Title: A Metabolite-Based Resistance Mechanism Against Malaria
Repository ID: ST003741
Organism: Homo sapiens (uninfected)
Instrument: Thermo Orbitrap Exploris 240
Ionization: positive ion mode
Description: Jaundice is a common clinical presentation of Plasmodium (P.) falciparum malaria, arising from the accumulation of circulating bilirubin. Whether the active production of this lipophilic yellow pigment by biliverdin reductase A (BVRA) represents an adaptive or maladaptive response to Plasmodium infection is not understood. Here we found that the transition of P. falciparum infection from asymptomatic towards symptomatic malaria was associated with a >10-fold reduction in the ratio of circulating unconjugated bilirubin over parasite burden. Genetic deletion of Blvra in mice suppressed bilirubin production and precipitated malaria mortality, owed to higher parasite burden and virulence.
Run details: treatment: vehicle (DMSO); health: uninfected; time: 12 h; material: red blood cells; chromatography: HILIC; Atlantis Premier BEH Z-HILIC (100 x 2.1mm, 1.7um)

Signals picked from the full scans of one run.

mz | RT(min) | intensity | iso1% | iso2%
252.144 | 10.95 | 6.8e4 | - | -
199.121 | 10.95 | 6.7e4 | - | -
114.066 | 10.97 | 4.1e5 | - | -
192.024 | 10.97 | 2.3e5 | 8 | -
890.704 | 10.97 | 6.6e4 | - | -
218.124 | 10.97 | 6.4e4 | - | -
153.077 | 10.98 | 5.8e5 | - | -
118.086 | 10.98 | 5.0e5 | - | -
84.044 | 10.98 | 3.3e5 | - | -
102.055 | 10.98 | 2.0e5 | - | -
351.033 | 10.98 | 1.5e5 | - | -
132.077 | 10.98 | 1.5e5 | - | -
312.116 | 10.98 | 1.4e5 | - | -
263.082 | 10.98 | 1.3e5 | - | -
147.076 | 10.98 | 1.2e5 | - | -
154.134 | 10.98 | 1.1e5 | - | -
351.158 | 10.98 | 9.7e4 | - | -
373.015 | 10.98 | 7.9e4 | - | -
328.090 | 10.98 | 6.9e4 | - | -
361.059 | 10.98 | 6.7e4 | - | -
333.060 | 11.00 | 1.1e5 | - | -
227.034 | 11.00 | 7.2e4 | - | -
495.077 | 11.00 | 6.3e4 | - | -
194.117 | 11.01 | 4.5e5 | - | -
494.811 | 11.01 | 8.6e4 | - | -
114.066 | 11.03 | 4.0e5 | - | -
198.052 | 11.09 | 7.5e4 | - | -
216.063 | 11.11 | 6.5e5 | 6 | -
238.045 | 11.11 | 1.2e5 | - | -
890.763 | 11.17 | 7.9e4 | - | -
841.501 | 11.20 | 7.0e4 | - | -
240.180 | 11.21 | 1.6e5 | - | -
369.075 | 11.28 | 8.6e4 | - | -
890.528 | 11.31 | 7.1e4 | - | -
114.066 | 11.34 | 3.8e5 | - | -
346.046 | 11.34 | 2.6e5 | 10 | 10
615.174 | 11.34 | 1.2e5 | - | -
352.054 | 11.34 | 1.2e5 | 13 | -
637.156 | 11.34 | 9.4e4 | 21 | -
309.089 | 11.34 | 9.3e4 | - | -
409.153 | 11.34 | 6.6e4 | - | -
206.653 | 11.37 | 2.6e5 | - | -
72.081 | 11.39 | 2.5e5 | - | -
194.117 | 11.40 | 3.8e5 | - | -
309.129 | 11.49 | 1.7e5 | 14 | -
252.107 | 11.49 | 1.2e5 | - | -
457.168 | 11.54 | 2.6e5 | 18 | 7
179.630 | 11.54 | 1.0e5 | - | -
194.117 | 11.56 | 3.8e5 | - | -
284.206 | 11.56 | 1.4e5 | 14 | -
890.882 | 11.56 | 1.2e5 | - | -
796.894 | 11.57 | 8.6e4 | - | -
757.301 | 11.57 | 7.1e4 | - | -
841.500 | 11.59 | 1.1e5 | - | -
890.999 | 11.59 | 8.1e4 | - | -
841.444 | 11.60 | 2.0e5 | - | -
474.103 | 11.60 | 1.5e5 | 14 | -
841.277 | 11.60 | 1.4e5 | - | -
890.645 | 11.60 | 1.4e5 | - | -
797.000 | 11.60 | 1.1e5 | - | -
508.002 | 11.60 | 8.7e4 | - | -
841.055 | 11.60 | 8.4e4 | 205 | -
796.947 | 11.60 | 8.4e4 | - | -
841.166 | 11.62 | 1.9e5 | - | -
185.630 | 11.62 | 1.5e5 | - | -
146.165 | 11.62 | 1.3e5 | - | -
890.470 | 11.62 | 6.8e4 | - | -
890.705 | 11.63 | 1.9e5 | - | -
841.556 | 11.63 | 6.8e4 | 53 | -
890.527 | 11.68 | 1.2e5 | - | -
494.811 | 11.69 | 1.4e5 | - | -
303.883 | 11.69 | 6.7e4 | - | -
137.045 | 11.71 | 1.6e5 | - | -
411.296 | 11.71 | 1.4e5 | - | -
370.246 | 11.72 | 8.5e4 | - | -
206.650 | 11.76 | 1.2e5 | - | -
447.970 | 11.76 | 6.9e4 | - | -
446.260 | 11.77 | 8.6e4 | - | -
223.634 | 11.77 | 7.5e4 | - | -
118.086 | 11.79 | 4.0e5 | - | -
448.979 | 11.79 | 1.2e5 | - | -
470.961 | 11.79 | 7.9e4 | - | -
306.093 | 11.80 | 1.4e5 | - | -
180.132 | 11.80 | 1.2e5 | - | -
841.610 | 11.80 | 1.1e5 | - | -
457.174 | 11.80 | 7.7e4 | 39 | -
358.246 | 11.82 | 4.1e5 | - | -
841.556 | 11.82 | 1.2e5 | - | -
233.067 | 11.82 | 9.2e4 | - | -
199.641 | 11.82 | 9.0e4 | - | -
309.129 | 11.82 | 8.1e4 | - | -
89.313 | 11.82 | 7.3e4 | - | -
387.010 | 11.83 | 2.6e5 | - | -
292.096 | 11.83 | 1.7e5 | - | -
503.179 | 11.83 | 1.3e5 | - | -
490.250 | 11.83 | 1.2e5 | - | -
394.112 | 11.83 | 8.3e4 | - | -
408.368 | 11.83 | 7.2e4 | - | -
191.139 | 11.83 | 6.7e4 | - | -
118.086 | 11.85 | 4.8e5 | - | -
194.117 | 11.85 | 4.2e5 | - | -
428.286 | 11.85 | 3.1e5 | 18 | -
100.112 | 11.85 | 1.8e5 | - | -
179.627 | 11.85 | 1.4e5 | 16 | -
393.017 | 11.85 | 1.4e5 | - | -
273.138 | 11.85 | 6.6e4 | - | -
115.123 | 11.86 | 3.8e5 | - | -
719.082 | 11.86 | 2.6e5 | 22 | -
350.051 | 11.86 | 1.6e5 | - | -
372.039 | 11.86 | 1.1e5 | - | -
357.268 | 11.86 | 9.3e4 | - | -
303.067 | 11.86 | 9.1e4 | - | -
891.059 | 11.86 | 8.4e4 | - | -
841.722 | 11.86 | 7.4e4 | - | -
97.027 | 11.86 | 6.8e4 | - | -
796.842 | 11.86 | 6.8e4 | - | -
486.104 | 11.86 | 6.6e4 | - | -
852.472 | 11.86 | 6.6e4 | - | -
797.052 | 11.88 | 1.7e5 | - | -
428.027 | 11.88 | 1.0e5 | - | -
88.039 | 11.88 | 8.4e4 | - | -
273.988 | 11.88 | 7.1e4 | - | -
520.038 | 11.88 | 6.5e4 | - | -
189.159 | 11.89 | 5.6e5 | - | -
482.091 | 11.89 | 5.2e5 | 16 | -
335.063 | 11.89 | 1.5e5 | - | -
841.500 | 11.89 | 1.2e5 | - | -
757.301 | 11.89 | 1.0e5 | - | -
198.123 | 11.89 | 7.2e4 | - | -
757.401 | 11.89 | 6.6e4 | - | -
147.076 | 11.89 | 6.5e4 | - | -
138.058 | 11.91 | 1.1e5 | - | -
132.076 | 11.91 | 7.2e4 | - | -
841.111 | 11.93 | 1.2e5 | - | -
890.941 | 11.94 | 1.4e5 | - | -
205.082 | 11.94 | 9.1e4 | - | -
890.646 | 11.96 | 1.6e5 | - | -
336.140 | 11.97 | 1.9e5 | - | -
249.108 | 11.97 | 1.5e5 | - | -
408.991 | 11.99 | 7.8e4 | - | -
896.586 | 12.06 | 6.5e4 | - | -
254.993 | 12.08 | 1.2e5 | - | -
526.105 | 12.08 | 7.4e4 | - | -
161.093 | 12.09 | 1.0e5 | - | -
891.118 | 12.09 | 6.5e4 | - | -
110.071 | 12.11 | 2.8e5 | - | -
504.123 | 12.11 | 2.0e5 | 20 | -
115.088 | 12.11 | 1.9e5 | - | -
157.074 | 12.11 | 9.9e4 | - | -
841.166 | 12.13 | 1.8e5 | - | -
797.264 | 12.13 | 1.3e5 | - | -
189.153 | 12.13 | 9.6e4 | - | -
425.196 | 12.13 | 8.6e4 | 24 | -
274.103 | 12.13 | 8.4e4 | - | -
840.999 | 12.13 | 7.3e4 | - | -
841.389 | 12.14 | 2.7e5 | - | -
178.058 | 12.14 | 2.3e5 | - | -
797.158 | 12.14 | 1.7e5 | - | -
258.002 | 12.14 | 1.4e5 | - | -
189.154 | 12.14 | 1.3e5 | - | -
260.196 | 12.14 | 8.8e4 | - | -
843.667 | 12.14 | 8.4e4 | - | -
111.055 | 12.14 | 8.0e4 | - | -
200.040 | 12.14 | 7.3e4 | - | -
843.610 | 12.14 | 6.4e4 | - | -
146.165 | 12.16 | 4.1e5 | 9 | -
841.277 | 12.16 | 2.7e5 | - | -
130.086 | 12.16 | 2.5e5 | - | -
841.222 | 12.16 | 2.3e5 | - | -
797.106 | 12.16 | 2.0e5 | - | -
890.882 | 12.16 | 1.9e5 | 18 | -
890.587 | 12.16 | 1.8e5 | - | -
841.444 | 12.16 | 1.7e5 | - | -
891.059 | 12.16 | 1.1e5 | - | -
759.352 | 12.16 | 7.8e4 | - | -
841.333 | 12.17 | 3.3e5 | - | -
123.055 | 12.19 | 3.2e5 | - | -
890.823 | 12.20 | 2.1e5 | - | -
189.154 | 12.20 | 1.6e5 | - | -
189.164 | 12.22 | 2.2e5 | - | -
841.054 | 12.22 | 1.1e5 | - | -
797.000 | 12.23 | 1.4e5 | - | -
796.895 | 12.23 | 1.3e5 | - | -
191.166 | 12.23 | 1.0e5 | - | -
890.764 | 12.25 | 2.0e5 | - | -
890.705 | 12.25 | 2.0e5 | - | -
574.093 | 12.25 | 1.5e5 | 19 | -
797.316 | 12.25 | 9.5e4 | - | -
103.123 | 12.25 | 7.7e4 | - | -
194.117 | 12.26 | 3.7e5 | - | -
841.556 | 12.26 | 1.6e5 | - | -
757.301 | 12.26 | 1.1e5 | - | -
757.351 | 12.26 | 8.9e4 | - | -
841.110 | 12.28 | 2.5e5 | 58 | -
890.941 | 12.28 | 1.5e5 | - | -
891.000 | 12.28 | 1.3e5 | - | -
796.947 | 12.28 | 1.3e5 | - | -
73.791 | 12.28 | 1.3e5 | - | -
657.372 | 12.28 | 1.2e5 | 53 | -
891.235 | 12.28 | 7.2e4 | - | -
757.200 | 12.28 | 6.8e4 | - | -
757.501 | 12.28 | 6.4e4 | - | -
686.097 | 12.29 | 3.9e5 | 20 | -
841.500 | 12.29 | 1.8e5 | - | -
890.529 | 12.29 | 1.4e5 | - | -
797.211 | 12.29 | 1.2e5 | - | -
263.052 | 12.29 | 1.1e5 | - | -
757.250 | 12.29 | 1.0e5 | - | -
796.841 | 12.29 | 8.4e4 | - | -
702.072 | 12.29 | 6.8e4 | - | -
708.079 | 12.29 | 6.6e4 | - | -
73.791 | 12.31 | 2.0e5 | - | -
194.117 | 12.33 | 3.4e5 | - | -
656.882 | 12.34 | 8.4e4 | - | -
764.040 | 12.34 | 8.3e4 | - | -
494.811 | 12.39 | 1.4e5 | - | -
303.883 | 12.40 | 9.2e4 | - | -
890.940 | 12.43 | 1.6e5 | - | -
841.110 | 12.43 | 1.5e5 | - | -
205.154 | 12.43 | 1.3e5 | - | -
300.062 | 12.43 | 8.7e4 | - | -
757.200 | 12.43 | 6.4e4 | - | -
586.336 | 12.46 | 7.6e4 | 27 | -
115.123 | 12.48 | 3.2e5 | - | -
194.117 | 12.50 | 3.2e5 | - | -
797.370 | 12.59 | 6.7e4 | - | -
191.066 | 12.59 | 6.3e4 | - | -
74.097 | 12.74 | 3.6e5 | 5 | -
757.301 | 12.74 | 8.2e4 | - | -
188.175 | 12.78 | 9.3e4 | - | -
213.090 | 12.79 | 7.8e4 | - | -
243.157 | 12.81 | 2.1e5 | 28 | -
757.101 | 12.81 | 7.9e4 | - | -
146.165 | 12.82 | 4.1e5 | 6 | -
757.251 | 12.82 | 1.4e5 | - | -
796.948 | 12.82 | 1.3e5 | - | -
841.500 | 12.84 | 1.9e5 | - | -
194.117 | 12.85 | 3.2e5 | - | -
796.842 | 12.85 | 9.3e4 | - | -
891.059 | 12.85 | 8.8e4 | - | -
841.611 | 12.87 | 1.3e5 | - | -
273.253 | 12.93 | 6.3e4 | - | -
399.144 | 12.95 | 3.4e5 | 16 | -
375.321 | 12.95 | 2.2e5 | - | -
74.098 | 12.95 | 1.2e5 | - | -
843.833 | 12.95 | 7.7e4 | - | -
314.091 | 12.98 | 7.4e4 | - | -
393.338 | 12.98 | 7.4e4 | - | -
221.076 | 12.99 | 6.5e4 | - | -
614.346 | 13.02 | 8.2e4 | 108 | -
70.065 | 13.04 | 3.8e5 | - | -
841.666 | 13.04 | 7.4e4 | - | -
847.053 | 13.04 | 6.7e4 | - | -
127.098 | 13.05 | 2.4e5 | - | -
896.467 | 13.05 | 7.3e4 | - | -
721.287 | 13.05 | 6.4e4 | - | -
129.113 | 13.07 | 2.3e5 | - | -
757.150 | 13.07 | 1.2e5 | - | -
145.108 | 13.07 | 8.6e4 | - | -
175.111 | 13.07 | 8.4e4 | - | -
355.250 | 13.07 | 8.2e4 | - | -
852.138 | 13.07 | 7.5e4 | 72 | -
175.110 | 13.07 | 7.2e4 | - | -
469.188 | 13.07 | 6.6e4 | - | -
349.230 | 13.08 | 5.6e5 | 14 | -
197.101 | 13.08 | 3.4e5 | - | -
295.077 | 13.08 | 2.8e5 | - | -
158.092 | 13.08 | 2.3e5 | - | -
112.087 | 13.08 | 1.7e5 | - | -
447.207 | 13.08 | 1.6e5 | - | -
843.890 | 13.08 | 1.3e5 | - | -
157.108 | 13.08 | 1.3e5 | - | -
840.888 | 13.08 | 6.9e4 | - | -
797.948 | 13.08 | 6.5e4 | - | -
130.097 | 13.10 | 3.4e5 | - | -
180.135 | 13.10 | 2.2e5 | - | -
757.401 | 13.10 | 1.5e5 | - | -
213.074 | 13.10 | 1.1e5 | - | -
567.165 | 13.10 | 1.0e5 | - | -
896.528 | 13.10 | 8.8e4 | - | -
846.888 | 13.10 | 7.0e4 | - | -
802.421 | 13.10 | 6.8e4 | - | -
188.115 | 13.10 | 6.8e4 | - | -
851.971 | 13.10 | 6.3e4 | 128 | -
846.942 | 13.12 | 1.0e5 | - | -
779.426 | 13.12 | 9.8e4 | - | -
799.317 | 13.12 | 8.8e4 | - | -
799.210 | 13.12 | 6.6e4 | - | -
375.223 | 13.13 | 1.1e5 | - | -
896.646 | 13.13 | 9.7e4 | - | -
852.472 | 13.13 | 9.0e4 | - | -
796.789 | 13.13 | 6.4e4 | - | -
896.703 | 13.15 | 9.8e4 | - | -
840.610 | 13.15 | 7.2e4 | - | -
796.051 | 13.18 | 6.6e4 | - | -
452.843 | 13.21 | 6.6e4 | - | -
430.861 | 13.22 | 1.9e5 | - | -
249.071 | 13.22 | 1.4e5 | - | -
218.984 | 13.22 | 1.0e5 | - | -
293.907 | 13.22 | 9.6e4 | - | -
391.884 | 13.22 | 7.1e4 | - | -
308.064 | 13.26 | 1.3e5 | - | -
188.957 | 13.26 | 1.1e5 | - | -
332.884 | 13.26 | 8.9e4 | - | -
431.072 | 13.27 | 5.5e5 | 12 | -
74.097 | 13.27 | 2.0e5 | - | -
190.957 | 13.27 | 1.1e5 | - | -
236.957 | 13.27 | 1.1e5 | - | -
275.934 | 13.27 | 8.2e4 | - | -
262.906 | 13.27 | 6.7e4 | - | -
373.911 | 13.30 | 8.8e4 | - | -
721.192 | 13.30 | 8.0e4 | - | -
89.097 | 13.36 | 2.1e5 | - | -
891.997 | 13.36 | 7.3e4 | - | -
194.117 | 13.38 | 4.4e5 | - | -
797.317 | 13.38 | 2.5e5 | - | -
842.499 | 13.38 | 1.1e5 | - | -
721.382 | 13.38 | 7.9e4 | - | -
798.421 | 13.38 | 7.8e4 | - | -
759.551 | 13.38 | 7.2e4 | - | -
841.222 | 13.39 | 6.2e5 | - | -
796.895 | 13.39 | 2.5e5 | - | -
891.060 | 13.39 | 1.7e5 | 24 | -
169.094 | 13.39 | 1.6e5 | - | -
757.501 | 13.39 | 1.1e5 | - | -
842.554 | 13.39 | 1.1e5 | - | -
843.723 | 13.39 | 1.1e5 | - | -
840.387 | 13.39 | 9.6e4 | - | -
779.517 | 13.39 | 8.6e4 | - | -
721.335 | 13.39 | 8.2e4 | - | -
889.823 | 13.39 | 6.7e4 | - | -
130.086 | 13.41 | 5.6e5 | - | -
890.882 | 13.41 | 4.5e5 | - | -
841.111 | 13.41 | 4.3e5 | 112 | -
796.948 | 13.41 | 2.7e5 | 14 | -
757.100 | 13.41 | 1.3e5 | - | -
136.106 | 13.41 | 1.1e5 | - | -
721.429 | 13.41 | 8.2e4 | - | -
508.002 | 13.41 | 6.9e4 | - | -
779.608 | 13.41 | 6.4e4 | - | -
890.823 | 13.43 | 5.9e5 | - | -
841.166 | 13.43 | 5.1e5 | 83 | -
757.301 | 13.43 | 2.9e5 | - | -
841.612 | 13.43 | 2.4e5 | - | -
757.451 | 13.43 | 1.5e5 | - | -
891.235 | 13.43 | 1.4e5 | - | -
846.609 | 13.43 | 1.4e5 | - | -
890.410 | 13.43 | 1.1e5 | - | -
779.700 | 13.43 | 1.1e5 | - | -
843.611 | 13.43 | 1.0e5 | 43 | -
132.076 | 13.43 | 8.4e4 | - | -
850.225 | 13.43 | 7.7e4 | - | -
846.498 | 13.43 | 7.6e4 | 131 | -
893.410 | 13.43 | 7.1e4 | - | -
850.392 | 13.43 | 7.1e4 | - | -
799.528 | 13.43 | 6.8e4 | - | -
387.030 | 13.43 | 6.3e4 | - | -
890.705 | 13.44 | 6.0e5 | 8 | -
890.588 | 13.44 | 4.9e5 | - | -
797.158 | 13.44 | 4.4e5 | - | -
797.211 | 13.44 | 3.8e5 | - | -
896.586 | 13.44 | 1.8e5 | - | -
796.842 | 13.44 | 1.5e5 | - | -
846.665 | 13.44 | 1.1e5 | - | -
840.554 | 13.44 | 7.8e4 | - | -
889.704 | 13.44 | 7.0e4 | - | -
843.499 | 13.44 | 6.7e4 | 134 | -
841.277 | 13.46 | 6.4e5 | - | -
890.764 | 13.46 | 5.2e5 | - | -
118.086 | 13.46 | 5.0e5 | - | -
890.528 | 13.46 | 3.9e5 | - | -
891.000 | 13.46 | 3.1e5 | - | -
757.401 | 13.46 | 1.9e5 | - | -
890.469 | 13.46 | 1.9e5 | - | -
891.118 | 13.46 | 1.6e5 | - | -
896.409 | 13.46 | 1.1e5 | - | -
846.776 | 13.46 | 1.1e5 | - | -
757.151 | 13.46 | 1.0e5 | - | -
759.452 | 13.46 | 9.7e4 | - | -
799.265 | 13.46 | 9.0e4 | - | -
846.943 | 13.46 | 8.5e4 | - | -
799.317 | 13.46 | 8.4e4 | - | -
857.668 | 13.46 | 7.2e4 | - | -
797.106 | 13.47 | 5.6e5 | - | -
890.646 | 13.47 | 4.9e5 | - | -
841.556 | 13.47 | 4.8e5 | - | -
797.000 | 13.47 | 4.7e5 | - | -
797.053 | 13.47 | 4.6e5 | - | -
797.264 | 13.47 | 4.2e5 | - | -
890.941 | 13.47 | 3.8e5 | - | -
841.723 | 13.47 | 2.6e5 | - | -
841.055 | 13.47 | 2.5e5 | - | -
757.251 | 13.47 | 2.1e5 | - | -
841.667 | 13.47 | 2.0e5 | - | -
757.351 | 13.47 | 1.7e5 | - | -
797.370 | 13.47 | 1.6e5 | - | -
797.423 | 13.47 | 1.4e5 | - | -
799.475 | 13.47 | 1.2e5 | - | -
759.301 | 13.47 | 9.7e4 | - | -
799.369 | 13.47 | 9.6e4 | - | -
